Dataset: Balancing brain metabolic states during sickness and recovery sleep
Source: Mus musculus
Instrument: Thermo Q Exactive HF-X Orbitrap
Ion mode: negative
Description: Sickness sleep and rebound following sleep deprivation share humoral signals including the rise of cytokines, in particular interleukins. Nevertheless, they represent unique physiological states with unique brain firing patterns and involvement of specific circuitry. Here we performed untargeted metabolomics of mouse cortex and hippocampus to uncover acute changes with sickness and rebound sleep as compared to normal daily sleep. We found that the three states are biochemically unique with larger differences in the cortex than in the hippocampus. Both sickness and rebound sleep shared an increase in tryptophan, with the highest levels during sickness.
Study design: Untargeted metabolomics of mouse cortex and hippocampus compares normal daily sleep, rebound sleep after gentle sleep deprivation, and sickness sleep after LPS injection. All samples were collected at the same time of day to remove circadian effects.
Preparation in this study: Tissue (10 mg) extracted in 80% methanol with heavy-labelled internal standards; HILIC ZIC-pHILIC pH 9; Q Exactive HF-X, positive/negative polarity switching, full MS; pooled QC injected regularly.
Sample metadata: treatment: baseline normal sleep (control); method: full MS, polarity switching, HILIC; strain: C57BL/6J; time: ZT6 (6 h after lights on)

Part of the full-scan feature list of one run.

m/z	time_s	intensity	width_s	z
553.7953	975	1.8e5	5	-
484.7910	975	1.7e5	5	-
598.7431	975	1.6e5	6	-
200.9418	975	1.4e5	12	-
78.9590	976	2.7e6	6	-
274.8869	976	1.4e6	9	-
432.8402	976	1.2e6	12	-
138.9414	976	7.5e5	14	-
260.8796	976	3.7e5	8	-
630.7868	976	3.3e5	8	-
318.8766	976	1.8e5	9	-
690.7244	976	1.6e5	6	-
121.0294	977	3.9e6	5	-
93.0345	977	3.8e6	12	-
138.0195	977	3.6e6	19	-
116.9594	977	2.8e6	8	-
234.8944	977	1.5e6	15	-
220.8870	977	8.3e5	10	-
296.8946	977	3.7e5	15	-
252.9049	977	3.5e5	14	-
492.7782	977	3.4e5	8	-
668.7429	977	3.0e5	8	-
356.8325	977	2.9e5	9	-
440.8273	977	2.7e5	9	-
508.7518	977	2.5e5	8	-
412.7989	977	2.0e5	9	-
459.8053	977	1.9e5	10	-
342.8251	977	1.6e5	7	-
363.8362	977	1.4e5	6	-
89.0243	978	8.7e5	8	-
139.9754	978	7.8e5	14	-
174.9745	978	6.5e5	16	-
470.7961	978	5.8e5	9	-
95.9856	978	4.3e5	10	-
72.9696	978	3.9e5	14	-
646.7608	978	3.6e5	12	-
451.8185	978	2.2e5	7	-
372.8063	978	1.8e5	9	-
276.8534	978	1.8e5	9	-
350.8245	978	1.4e5	9	-
371.8230	978	1.4e5	5	-
160.9493	980	2.6e6	11	1
73.0294	980	1.9e6	5	-
290.8608	980	7.5e5	10	-
250.8683	980	6.8e5	10	-
121.0293	981	3.8e6	5	-
87.0450	981	3.0e6	5	-
410.8583	981	1.6e6	17	1
448.8142	981	1.3e6	11	1
624.7787	981	5.4e5	10	-
464.7880	981	4.5e5	8	-
312.8686	981	3.0e5	10	-
486.7700	981	3.0e5	9	-
236.8611	981	2.7e5	9	-
684.7167	981	2.6e5	10	-
198.9052	981	2.2e5	9	-
118.9575	981	2.2e5	14	-
640.7525	981	2.0e5	10	-
334.8506	981	1.9e5	10	-
143.1076	982	3.2e6	5	-
78.9590	982	2.8e6	6	-
662.7348	982	2.7e5	10	-
306.8347	982	1.8e5	9	-
428.8301	982	1.5e5	11	-
154.9153	982	1.5e5	11	-
426.8320	983	8.4e5	10	-
602.7967	983	5.4e5	10	-
73.0294	984	1.8e6	5	-
608.8048	984	4.5e5	18	-
663.8143	984	1.5e5	8	-
800.7442	984	1.4e5	10	-
84.0090	985	1.5e6	9	-
388.8764	985	1.4e6	15	-
96.9695	985	1.2e6	23	-
564.8405	985	1.1e6	16	1
586.8226	985	9.0e5	17	-
89.0243	985	8.9e5	5	-
762.7871	985	2.9e5	11	-
674.8048	985	1.6e5	9	-
174.9523	986	9.1e5	16	-
174.9373	986	8.5e5	29	-
350.9056	986	1.5e5	19	-
274.8819	987	1.1e6	104	-
106.0409	987	2.7e5	11	-
743.8095	987	1.5e5	9	-
143.1076	989	3.2e6	8	-
191.0196	989	5.7e5	166	-
784.7692	989	1.4e5	12	-
174.9522	990	1.1e6	29	-
570.8485	990	8.8e5	34	-
592.8306	990	2.4e5	23	-
740.8058	990	2.1e5	14	-
655.8270	990	1.6e5	11	-
644.8361	990	1.4e5	12	-
129.0920	991	2.5e6	5	-
89.0243	991	1.1e6	6	-
128.0352	991	9.2e5	61	-
732.8181	991	1.8e5	17	-
87.0451	992	3.2e6	27	-
176.9606	992	1.5e6	12	-
